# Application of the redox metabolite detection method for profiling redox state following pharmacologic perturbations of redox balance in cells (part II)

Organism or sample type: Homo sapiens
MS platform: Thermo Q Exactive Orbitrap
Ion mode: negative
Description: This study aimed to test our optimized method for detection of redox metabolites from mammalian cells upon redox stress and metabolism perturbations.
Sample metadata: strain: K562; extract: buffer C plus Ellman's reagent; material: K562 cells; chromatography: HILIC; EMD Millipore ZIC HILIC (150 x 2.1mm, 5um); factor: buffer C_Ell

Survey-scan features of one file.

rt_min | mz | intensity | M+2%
9.06 | 678.139 | 1.7e5 | -
9.06 | 523.099 | 1.3e5 | -
9.08 | 91.022 | 9.3e5 | -
9.08 | 383.048 | 9.1e5 | -
9.08 | 288.076 | 8.9e5 | -
9.08 | 842.172 | 4.5e5 | -
9.08 | 401.058 | 3.8e5 | -
9.08 | 803.099 | 2.5e5 | -
9.08 | 381.032 | 2.0e5 | -
9.08 | 313.062 | 1.9e5 | -
9.08 | 241.012 | 1.9e5 | -
9.08 | 203.021 | 1.8e5 | -
9.08 | 663.151 | 1.8e5 | 9
9.08 | 662.606 | 1.6e5 | -
9.08 | 576.032 | 1.5e5 | -
9.08 | 685.138 | 1.4e5 | -
9.08 | 304.071 | 1.4e5 | -
9.08 | 493.125 | 1.4e5 | -
9.08 | 239.065 | 1.1e5 | -
9.08 | 239.060 | 1.0e5 | -
9.08 | 347.026 | 1.0e5 | -
9.08 | 227.065 | 9.6e4 | -
9.08 | 143.046 | 9.6e4 | -
9.08 | 82.770 | 9.6e4 | -
9.08 | 308.036 | 9.4e4 | -
9.08 | 522.105 | 9.2e4 | -
9.08 | 426.938 | 8.6e4 | -
9.08 | 282.066 | 8.3e4 | -
9.08 | 385.148 | 7.3e4 | -
9.08 | 699.086 | 7.3e4 | -
9.08 | 413.040 | 6.0e4 | -
9.08 | 333.018 | 6.0e4 | -
9.08 | 380.048 | 5.9e4 | -
9.10 | 276.064 | 1.6e5 | -
9.10 | 282.029 | 1.1e5 | -
9.10 | 314.113 | 1.0e5 | -
9.11 | 337.089 | 1.0e6 | -
9.11 | 383.101 | 8.2e5 | -
9.11 | 363.075 | 4.1e5 | -
9.11 | 771.127 | 3.4e5 | -
9.11 | 73.570 | 3.2e5 | -
9.11 | 275.089 | 3.1e5 | -
9.11 | 122.033 | 2.9e5 | -
9.11 | 171.139 | 2.7e5 | -
9.11 | 199.171 | 2.5e5 | -
9.11 | 220.179 | 2.2e5 | -
9.11 | 73.568 | 2.1e5 | -
9.11 | 287.017 | 1.8e5 | -
9.11 | 233.155 | 1.6e5 | -
9.11 | 382.105 | 1.6e5 | -
9.11 | 831.158 | 1.5e5 | -
9.11 | 336.106 | 1.5e5 | -
9.11 | 349.043 | 1.4e5 | -
9.11 | 257.078 | 1.4e5 | -
9.11 | 286.981 | 1.3e5 | -
9.11 | 264.161 | 1.2e5 | -
9.11 | 402.166 | 1.1e5 | -
9.11 | 254.016 | 1.1e5 | -
9.11 | 314.020 | 1.1e5 | -
9.11 | 239.140 | 1.0e5 | -
9.11 | 362.078 | 1.0e5 | -
9.11 | 521.106 | 8.3e4 | -
9.11 | 264.999 | 7.1e4 | -
9.11 | 288.020 | 6.9e4 | -
9.11 | 522.088 | 6.9e4 | -
9.11 | 515.088 | 6.6e4 | -
9.13 | 313.113 | 6.5e5 | -
9.13 | 698.083 | 2.6e5 | -
9.13 | 341.073 | 1.1e5 | -
9.15 | 167.044 | 9.6e5 | -
9.15 | 146.059 | 8.5e5 | -
9.15 | 218.067 | 8.1e5 | -
9.15 | 109.041 | 4.3e5 | -
9.15 | 399.096 | 3.8e5 | -
9.15 | 382.063 | 3.6e5 | -
9.15 | 292.059 | 3.5e5 | -
9.15 | 316.035 | 3.3e5 | -
9.15 | 87.045 | 3.0e5 | -
9.15 | 80.965 | 2.6e5 | -
9.15 | 101.072 | 2.3e5 | -
9.15 | 125.036 | 2.0e5 | -
9.15 | 395.065 | 2.0e5 | -
9.15 | 387.079 | 1.9e5 | -
9.15 | 478.069 | 1.7e5 | -
9.15 | 506.097 | 1.7e5 | -
9.15 | 297.883 | 1.2e5 | -
9.15 | 471.071 | 1.2e5 | -
9.15 | 223.028 | 1.1e5 | -
9.15 | 259.057 | 1.1e5 | -
9.15 | 316.017 | 1.1e5 | -
9.15 | 562.037 | 9.8e4 | -
9.15 | 337.042 | 9.7e4 | -
9.15 | 335.096 | 9.6e4 | -
9.15 | 578.029 | 9.5e4 | -
9.15 | 356.151 | 7.9e4 | -
9.15 | 273.000 | 7.2e4 | -
9.15 | 398.099 | 7.2e4 | -
9.15 | 349.060 | 7.0e4 | -
9.15 | 329.079 | 6.9e4 | -
9.17 | 368.056 | 1.0e6 | -
